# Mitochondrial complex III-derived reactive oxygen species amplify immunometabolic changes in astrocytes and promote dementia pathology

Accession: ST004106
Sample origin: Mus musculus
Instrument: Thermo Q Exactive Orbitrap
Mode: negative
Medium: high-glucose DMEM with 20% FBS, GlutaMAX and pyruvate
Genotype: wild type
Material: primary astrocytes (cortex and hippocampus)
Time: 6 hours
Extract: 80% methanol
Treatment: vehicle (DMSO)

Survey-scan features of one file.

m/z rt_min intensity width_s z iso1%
515.195 9.34 8.8e5 13 1 31
238.093 9.34 5.2e5 29 1 16
127.015 9.34 4.7e5 43 - -
911.368 9.34 4.6e5 8 1 50
216.098 9.36 1.3e8 11 1 9
433.204 9.36 8.0e6 7 1 16
455.187 9.36 2.9e6 11 1 18
398.177 9.36 2.6e6 12 1 17
217.096 9.36 1.4e6 11 - -
370.139 9.36 1.3e6 12 - -
672.280 9.36 1.3e6 8 1 40
316.024 9.36 1.0e6 12 1 13
198.088 9.36 8.7e5 11 1 9
116.071 9.36 7.4e5 12 - -
154.098 9.36 5.5e5 11 1 8
371.136 9.38 5.0e6 12 1 13
279.094 9.38 1.5e6 11 1 10
244.067 9.38 9.9e5 18 1 8
130.087 9.42 7.9e5 37 - -
298.101 9.46 1.2e6 23 1 13
161.045 9.52 8.8e5 5 - -
396.162 9.52 5.8e5 23 1 18
194.906 9.54 6.8e5 12 - -
181.029 9.59 6.7e5 12 1 6
141.017 9.63 5.6e6 350 1 5
161.045 9.63 3.2e6 6 - -
116.928 9.63 1.7e6 12 - -
71.014 9.63 1.5e6 6 - -
283.029 9.67 1.6e6 17 1 12
87.009 9.67 9.9e5 12 - -
321.067 9.67 8.7e5 13 1 24
116.928 9.69 1.7e6 7 - -
261.046 9.69 5.6e5 15 1 14
180.059 9.71 2.2e6 8 - -
149.045 9.71 1.8e6 7 - -
139.984 9.71 6.0e5 6 - -
242.051 9.73 6.4e6 43 1 7
463.093 9.73 4.9e5 12 1 19
128.010 9.75 1.3e6 11 1 4
87.009 9.75 1.3e6 14 - -
